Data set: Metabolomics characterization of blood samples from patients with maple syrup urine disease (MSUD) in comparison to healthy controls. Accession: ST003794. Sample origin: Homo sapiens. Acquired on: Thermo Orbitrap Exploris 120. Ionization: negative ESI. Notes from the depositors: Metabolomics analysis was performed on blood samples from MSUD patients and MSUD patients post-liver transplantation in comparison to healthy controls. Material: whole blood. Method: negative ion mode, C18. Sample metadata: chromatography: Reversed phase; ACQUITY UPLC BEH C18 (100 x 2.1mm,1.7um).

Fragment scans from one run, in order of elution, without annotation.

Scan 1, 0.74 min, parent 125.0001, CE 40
mz,Abundance
89.023,1.00
88.191,0.43
59.856,0.42
57.068,0.36

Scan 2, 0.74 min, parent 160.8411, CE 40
mz,Abundance
160.841,1.00
89.023,0.18
74.023,0.01
80.051,0.01
129.866,0.01

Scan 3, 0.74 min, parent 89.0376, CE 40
mz,Abundance
71.013,1.00
87.008,0.84

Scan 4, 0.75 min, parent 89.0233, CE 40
mz,Abundance
89.023,1.00
71.013,0.03
87.008,0.02

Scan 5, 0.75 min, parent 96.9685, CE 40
mz,Abundance
78.958,1.00
96.969,0.15

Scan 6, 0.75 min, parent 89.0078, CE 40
mz,Abundance
71.013,1.00
87.008,0.75

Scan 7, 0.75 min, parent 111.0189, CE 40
mz,Abundance
111.019,1.00
78.958,0.03
71.004,0.02

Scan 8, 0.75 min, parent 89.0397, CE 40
mz,Abundance
71.013,1.00
87.008,0.81

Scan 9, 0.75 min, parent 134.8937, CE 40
mz,Abundance
92.024,1.00
134.894,0.45
93.028,0.05
65.014,0.05
133.015,0.02
99.924,0.02
92.044,0.01
66.009,0.01
78.958,0.01

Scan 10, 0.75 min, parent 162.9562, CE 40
mz,Abundance
89.023,1.00
96.968,0.06
147.044,0.04
128.034,0.04
90.026,0.03
78.958,0.02

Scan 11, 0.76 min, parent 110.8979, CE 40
mz,Abundance
78.958,1.00
110.897,0.72

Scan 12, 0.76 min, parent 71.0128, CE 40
mz,Abundance
71.013,1.00
57.443,0.07

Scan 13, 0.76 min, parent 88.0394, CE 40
mz,Abundance
71.013,1.00
88.039,0.09
72.992,0.07
72.016,0.04

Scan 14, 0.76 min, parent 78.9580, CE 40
mz,Abundance
78.958,1.00
78.918,0.01
78.936,0.01
78.979,0.01

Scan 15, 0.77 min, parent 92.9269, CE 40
mz,Abundance
92.927,1.00
92.024,0.04

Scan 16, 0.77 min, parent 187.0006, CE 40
mz,Abundance
115.020,1.00
96.969,0.35
78.958,0.12
71.013,0.04
116.023,0.04
151.024,0.04
128.034,0.03
114.023,0.02
115.040,0.01
115.046,0.01

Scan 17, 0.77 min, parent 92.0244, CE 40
mz,Abundance
92.024,1.00
65.013,0.17
80.070,0.07

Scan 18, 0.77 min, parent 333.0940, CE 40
mz,Abundance
89.023,1.00
78.958,0.36
92.927,0.25
303.084,0.20
243.063,0.17
94.924,0.13
146.980,0.12
152.994,0.12
143.964,0.10
96.970,0.09

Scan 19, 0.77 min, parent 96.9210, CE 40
mz,Abundance
78.958,1.00

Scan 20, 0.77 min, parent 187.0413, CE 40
mz,Abundance
187.041,1.00
115.020,0.56
96.968,0.21
78.958,0.07
128.035,0.02
151.025,0.02
71.013,0.02
116.023,0.02
115.049,0.01
114.022,0.01

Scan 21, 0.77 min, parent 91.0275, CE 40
mz,Abundance
91.028,1.00
65.013,0.11
71.633,0.03

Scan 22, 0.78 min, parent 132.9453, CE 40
mz,Abundance
92.024,1.00
65.013,0.05
115.003,0.05
96.968,0.03
92.045,0.02
66.009,0.02
71.013,0.02
107.035,0.01
99.925,0.01

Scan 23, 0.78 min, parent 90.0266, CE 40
mz,Abundance
90.027,1.00
72.016,0.02
65.013,0.02
88.011,0.02

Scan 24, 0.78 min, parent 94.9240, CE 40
mz,Abundance
78.958,1.00
94.924,0.04

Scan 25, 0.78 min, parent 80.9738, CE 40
mz,Abundance
80.916,1.00
80.962,0.88
80.972,0.14

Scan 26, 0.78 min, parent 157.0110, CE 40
mz,Abundance
89.023,1.00
96.969,0.72
78.958,0.34
138.913,0.11
125.872,0.09
129.004,0.08
90.026,0.03
122.893,0.03
102.986,0.02
69.033,0.02

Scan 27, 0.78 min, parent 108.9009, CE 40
mz,Abundance
108.901,1.00
78.958,0.92
82.029,0.51

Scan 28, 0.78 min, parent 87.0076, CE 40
mz,Abundance
71.013,1.00
87.008,0.85
72.992,0.09
80.139,0.02

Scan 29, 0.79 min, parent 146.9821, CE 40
mz,Abundance
89.023,1.00
144.955,0.06
129.018,0.03
90.026,0.03
92.959,0.02

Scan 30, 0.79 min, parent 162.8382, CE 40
mz,Abundance
162.838,1.00
89.023,0.65
96.968,0.06
128.033,0.04
147.044,0.03
78.958,0.02
119.050,0.02
90.026,0.02
80.113,0.02

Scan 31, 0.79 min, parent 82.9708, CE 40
mz,Abundance
55.719,1.00
68.074,0.91
80.096,0.90
65.133,0.90
71.195,0.88
58.465,0.88
51.225,0.87
69.785,0.85
63.111,0.84
58.645,0.84

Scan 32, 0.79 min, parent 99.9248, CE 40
mz,Abundance
99.925,1.00
60.736,0.03

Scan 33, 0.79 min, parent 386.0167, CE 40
mz,Abundance
328.057,1.00
350.042,0.52
181.059,0.26
303.108,0.23
238.079,0.21
167.042,0.15
128.034,0.14
207.040,0.12
150.017,0.12
294.074,0.11

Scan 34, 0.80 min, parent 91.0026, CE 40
mz,Abundance
65.013,1.00
68.798,0.28
80.068,0.26
81.390,0.25

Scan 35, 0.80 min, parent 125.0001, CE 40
mz,Abundance
114.810,1.00
80.882,0.85

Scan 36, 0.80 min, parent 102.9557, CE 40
mz,Abundance
74.023,1.00
72.008,0.61
57.034,0.42
77.198,0.28
82.502,0.28

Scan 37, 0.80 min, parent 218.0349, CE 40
mz,Abundance
168.043,1.00
78.958,0.88
89.023,0.31
129.867,0.27

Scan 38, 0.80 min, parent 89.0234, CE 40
mz,Abundance
89.023,1.00
71.013,0.02
87.008,0.02

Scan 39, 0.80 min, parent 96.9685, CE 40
mz,Abundance
78.958,1.00
96.969,0.15
79.956,0.01

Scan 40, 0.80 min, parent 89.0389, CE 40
mz,Abundance
71.013,1.00
87.008,0.75

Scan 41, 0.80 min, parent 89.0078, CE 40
mz,Abundance
71.013,1.00
87.008,0.82

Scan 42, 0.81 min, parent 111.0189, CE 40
mz,Abundance
111.019,1.00
78.958,0.10
76.091,0.06

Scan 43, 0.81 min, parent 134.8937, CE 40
mz,Abundance
92.024,1.00
134.894,0.16
93.028,0.05
65.013,0.05
133.014,0.03
66.008,0.01
92.004,0.01
107.035,0.01

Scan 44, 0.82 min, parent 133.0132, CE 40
mz,Abundance
92.024,1.00
65.013,0.05
133.015,0.03
96.969,0.02
115.004,0.02
92.004,0.02
66.009,0.01

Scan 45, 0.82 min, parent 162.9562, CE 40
mz,Abundance
89.023,1.00
96.969,0.27
128.034,0.10
78.958,0.10
147.044,0.09

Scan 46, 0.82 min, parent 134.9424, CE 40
mz,Abundance
92.024,1.00
65.013,0.05
93.028,0.05
133.015,0.03
66.008,0.02
107.036,0.01
92.004,0.01

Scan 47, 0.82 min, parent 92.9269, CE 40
mz,Abundance
92.927,1.00
59.386,0.02

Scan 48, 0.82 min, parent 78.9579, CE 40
mz,Abundance
78.958,1.00
78.918,0.01
78.937,0.01
78.980,0.01

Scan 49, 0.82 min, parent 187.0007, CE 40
mz,Abundance
115.020,1.00
96.969,0.37
128.035,0.15
78.958,0.14
151.025,0.11
131.045,0.05
116.024,0.04
148.968,0.04
71.013,0.03
88.039,0.03

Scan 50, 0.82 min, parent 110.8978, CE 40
mz,Abundance
110.898,1.00
78.958,0.49
62.528,0.34

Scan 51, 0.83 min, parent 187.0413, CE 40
mz,Abundance
187.041,1.00
115.020,0.55
96.969,0.21
128.034,0.09
78.958,0.08
151.026,0.07
131.044,0.03
148.968,0.02
71.013,0.02
129.038,0.02

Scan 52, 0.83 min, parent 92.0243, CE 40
mz,Abundance
92.024,1.00
65.013,0.20
67.148,0.06
56.547,0.06

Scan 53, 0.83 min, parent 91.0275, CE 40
mz,Abundance
91.028,1.00
65.013,0.33
54.747,0.12
89.108,0.12

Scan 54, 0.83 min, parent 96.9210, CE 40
mz,Abundance
78.958,1.00

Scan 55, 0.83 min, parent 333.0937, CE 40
mz,Abundance
89.023,1.00
303.077,0.38
78.958,0.30
92.927,0.26
243.064,0.21
94.924,0.20
96.969,0.12
278.859,0.11
141.024,0.10
85.874,0.07

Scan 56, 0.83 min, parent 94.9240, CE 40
mz,Abundance
78.958,1.00
94.924,0.04

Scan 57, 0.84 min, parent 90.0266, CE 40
mz,Abundance
90.027,1.00
65.013,0.05
88.011,0.02
72.016,0.02

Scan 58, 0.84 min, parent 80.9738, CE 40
mz,Abundance
73.849,1.00

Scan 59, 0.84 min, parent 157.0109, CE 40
mz,Abundance
89.023,1.00
96.969,0.75
78.958,0.40
138.913,0.12
129.004,0.08
125.872,0.07
90.027,0.04
130.983,0.03
122.893,0.02
98.973,0.02

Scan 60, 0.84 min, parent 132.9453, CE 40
mz,Abundance
92.024,1.00
65.013,0.05
96.969,0.02
115.002,0.02
66.009,0.02
107.035,0.01
92.045,0.01

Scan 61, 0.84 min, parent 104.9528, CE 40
mz,Abundance
77.081,1.00
94.130,0.96
88.970,0.91
75.101,0.89
94.011,0.87
71.023,0.85
93.898,0.82
50.010,0.79

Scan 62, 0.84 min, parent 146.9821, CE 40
mz,Abundance
89.023,1.00
144.954,0.06
120.954,0.04
90.026,0.03
92.959,0.02

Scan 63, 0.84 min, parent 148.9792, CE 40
mz,Abundance
108.019,1.00
89.023,0.08
126.029,0.04
146.950,0.01
92.928,0.01

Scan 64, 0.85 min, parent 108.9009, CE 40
mz,Abundance
108.901,1.00
82.029,0.81
80.078,0.34

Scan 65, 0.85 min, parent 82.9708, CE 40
mz,Abundance
78.064,1.00
70.018,0.99
68.954,0.84
63.049,0.80
52.907,0.71

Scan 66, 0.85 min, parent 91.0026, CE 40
mz,Abundance
65.013,1.00
85.772,0.32
61.213,0.32
83.229,0.30
62.351,0.29
56.819,0.27

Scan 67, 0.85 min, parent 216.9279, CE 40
mz,Abundance
96.969,1.00
78.958,0.73
168.043,0.23
89.024,0.22
198.918,0.20
187.108,0.05
129.866,0.04
96.921,0.04
127.869,0.04
128.033,0.03

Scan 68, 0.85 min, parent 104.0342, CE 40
mz,Abundance
74.024,1.00
72.008,0.52
104.034,0.30
62.934,0.20

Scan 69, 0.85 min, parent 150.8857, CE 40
mz,Abundance
108.019,1.00
92.927,0.08
109.023,0.05
126.030,0.03
94.924,0.03
133.015,0.02

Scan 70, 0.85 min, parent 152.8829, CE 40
mz,Abundance
96.969,1.00
78.958,0.54
94.924,0.20
136.917,0.16
92.927,0.08
93.045,0.04
137.035,0.04
110.023,0.02
126.902,0.02
96.921,0.02

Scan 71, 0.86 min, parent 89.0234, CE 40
mz,Abundance
89.023,1.00
71.013,0.03
87.008,0.02

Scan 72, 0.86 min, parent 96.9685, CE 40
mz,Abundance
78.958,1.00
96.969,0.15

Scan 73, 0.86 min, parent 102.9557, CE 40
mz,Abundance
74.024,1.00
72.008,0.60
57.034,0.35
60.936,0.32

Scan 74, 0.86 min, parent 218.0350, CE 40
mz,Abundance
78.958,1.00
168.043,0.97
151.025,0.18
135.031,0.18
129.866,0.17
128.035,0.16

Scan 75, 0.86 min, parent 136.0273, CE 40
mz,Abundance
93.028,1.00
92.024,0.50
78.958,0.21
65.013,0.06
66.017,0.04
130.950,0.03
80.064,0.03

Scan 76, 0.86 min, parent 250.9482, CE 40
mz,Abundance
92.927,1.00
135.030,0.45
94.924,0.36
78.958,0.10
192.988,0.10
132.028,0.09
176.906,0.07
241.845,0.05

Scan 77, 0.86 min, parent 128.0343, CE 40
mz,Abundance
128.034,1.00
88.039,0.07
82.029,0.02
100.973,0.01

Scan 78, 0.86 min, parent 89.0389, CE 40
mz,Abundance
71.013,1.00
87.008,0.73

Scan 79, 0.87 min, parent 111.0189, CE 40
mz,Abundance
111.019,1.00
78.957,0.12
80.870,0.07

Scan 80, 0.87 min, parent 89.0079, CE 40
mz,Abundance
71.013,1.00
87.008,0.91

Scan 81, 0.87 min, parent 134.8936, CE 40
mz,Abundance
92.024,1.00
134.894,0.11
93.028,0.05
65.013,0.04
133.015,0.03
66.009,0.01
107.036,0.01

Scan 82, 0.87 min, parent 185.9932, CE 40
mz,Abundance
128.034,1.00
115.020,0.46
96.969,0.21
78.958,0.12
151.025,0.12
114.023,0.12
185.992,0.05
101.070,0.04
129.037,0.03
71.013,0.03

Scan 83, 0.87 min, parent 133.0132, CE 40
mz,Abundance
92.024,1.00
65.013,0.04
133.014,0.03
92.046,0.02
96.969,0.01
66.008,0.01

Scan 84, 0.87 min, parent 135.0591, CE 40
mz,Abundance
92.024,1.00
93.028,0.05
65.013,0.05
133.014,0.03
92.046,0.02
66.009,0.01
78.958,0.01
107.035,0.01

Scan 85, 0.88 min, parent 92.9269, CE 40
mz,Abundance
92.927,1.00
92.024,0.04
93.029,0.02

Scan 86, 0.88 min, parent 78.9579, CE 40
mz,Abundance
78.958,1.00
78.937,0.01
78.980,0.01
78.918,0.01

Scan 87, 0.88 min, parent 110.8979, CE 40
mz,Abundance
78.958,1.00
110.898,0.97
67.470,0.43
50.814,0.40

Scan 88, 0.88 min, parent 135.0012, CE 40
mz,Abundance
92.024,1.00
65.013,0.05
93.029,0.05
133.015,0.03
66.008,0.01
92.003,0.01

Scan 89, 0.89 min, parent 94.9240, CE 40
mz,Abundance
78.958,1.00
94.924,0.05

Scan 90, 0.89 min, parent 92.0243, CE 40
mz,Abundance
92.024,1.00
65.014,0.18
50.728,0.03
50.297,0.03

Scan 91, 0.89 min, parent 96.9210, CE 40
mz,Abundance
78.958,1.00

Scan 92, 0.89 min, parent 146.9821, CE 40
mz,Abundance
89.023,1.00
144.953,0.10
120.953,0.09
60.887,0.04

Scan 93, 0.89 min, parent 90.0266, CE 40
mz,Abundance
90.027,1.00
65.013,0.10

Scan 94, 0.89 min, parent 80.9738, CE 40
mz,Abundance
80.962,1.00
80.916,0.90
80.120,0.23

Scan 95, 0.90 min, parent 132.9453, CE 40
mz,Abundance
92.024,1.00
65.013,0.05
96.969,0.02
66.008,0.01
107.035,0.01
92.044,0.01
115.002,0.01

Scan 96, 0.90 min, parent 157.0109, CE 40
mz,Abundance
96.969,1.00
89.023,0.89
78.958,0.53
138.914,0.19
130.983,0.08
125.872,0.08
157.012,0.07
129.003,0.06
134.021,0.04
102.987,0.03

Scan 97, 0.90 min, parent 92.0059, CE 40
mz,Abundance
65.014,1.00

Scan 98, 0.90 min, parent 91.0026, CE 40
mz,Abundance
65.014,1.00
60.416,0.37
80.147,0.28

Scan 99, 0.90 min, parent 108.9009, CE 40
mz,Abundance
108.901,1.00
82.028,0.95
78.958,0.69

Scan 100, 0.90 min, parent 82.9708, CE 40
mz,Abundance
75.046,1.00
